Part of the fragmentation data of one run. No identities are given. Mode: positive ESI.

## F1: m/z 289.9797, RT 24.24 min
{"m_z": [88.022, 119.994, 121.990, 171.104, 172.076, 174.092, 186.092, 234.113, 276.057], "relInt": [90, 364, 404, 46, 68, 33, 30, 120, 999]}

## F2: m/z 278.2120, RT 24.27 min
{"m_z": [157.089, 170.097, 171.105, 172.076, 186.092, 264.093, 278.211], "relInt": [468, 116, 418, 392, 220, 999, 31]}

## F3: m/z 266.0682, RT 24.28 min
{"m_z": [127.050, 167.994, 171.105, 210.088, 251.061, 252.065], "relInt": [32, 160, 54, 127, 999, 103]}

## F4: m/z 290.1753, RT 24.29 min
{"m_z": [88.022, 119.994, 121.990, 157.089, 170.097, 171.104, 172.076, 234.113, 276.057], "relInt": [34, 78, 130, 38, 36, 56, 36, 205, 999]}

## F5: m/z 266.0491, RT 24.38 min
{"m_z": [167.994, 171.104, 210.087, 251.009, 251.061, 252.065], "relInt": [169, 69, 62, 31, 999, 105]}

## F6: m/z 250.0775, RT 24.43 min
{"m_z": [57.071, 79.055, 81.071, 84.045, 157.089, 170.097, 171.092, 171.105, 172.076, 195.102, 203.058, 220.079, 235.030, 236.062, 250.078], "relInt": [35, 42, 132, 30, 40, 33, 33, 76, 73, 72, 40, 36, 138, 999, 292]}

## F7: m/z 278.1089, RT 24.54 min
{"m_z": [157.089, 170.097, 171.104, 172.076, 174.092, 186.092, 264.093, 278.109], "relInt": [451, 103, 430, 491, 30, 259, 999, 34]}

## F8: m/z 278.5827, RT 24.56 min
{"m_z": [157.089, 170.097, 171.104, 172.076, 172.108, 186.092, 264.093, 265.096], "relInt": [432, 94, 390, 400, 32, 177, 999, 32]}

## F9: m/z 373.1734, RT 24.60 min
{"m_z": [57.071, 92.111, 116.053, 140.093, 168.087, 169.091, 170.097, 171.104, 172.076, 172.116, 174.092, 175.095, 186.092, 202.087, 206.104, 234.059, 236.075, 373.174], "relInt": [81, 142, 230, 248, 178, 999, 127, 139, 260, 287, 376, 117, 76, 78, 710, 116, 139, 137]}

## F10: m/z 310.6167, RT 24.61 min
{"m_z": [88.080, 90.095, 106.103, 135.088, 146.097, 157.089, 158.093, 170.097, 171.104, 172.076, 173.080, 174.092, 186.092, 202.086, 234.059, 252.085, 303.106, 304.108], "relInt": [64, 220, 36, 51, 35, 695, 58, 471, 139, 999, 86, 246, 90, 53, 169, 46, 32, 126]}

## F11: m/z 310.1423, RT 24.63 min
{"m_z": [88.080, 90.095, 106.103, 135.088, 157.089, 170.097, 171.104, 172.076, 173.080, 174.092, 186.092, 202.086, 234.059, 252.085, 296.095, 303.106, 304.109, 310.143], "relInt": [69, 229, 39, 58, 839, 597, 182, 999, 65, 274, 118, 63, 204, 64, 41, 49, 83, 52]}

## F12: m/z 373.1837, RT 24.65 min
{"m_z": [57.071, 59.991, 92.111, 116.053, 139.089, 140.093, 168.087, 169.091, 170.097, 171.104, 172.076, 172.116, 174.092, 175.095, 204.087, 206.104, 234.059, 236.075], "relInt": [73, 38, 51, 217, 41, 237, 164, 999, 107, 64, 86, 279, 111, 40, 68, 679, 45, 37]}

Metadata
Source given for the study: environmental samples
Material: fracking fluid
Method: amino acid targeted analysis
Study: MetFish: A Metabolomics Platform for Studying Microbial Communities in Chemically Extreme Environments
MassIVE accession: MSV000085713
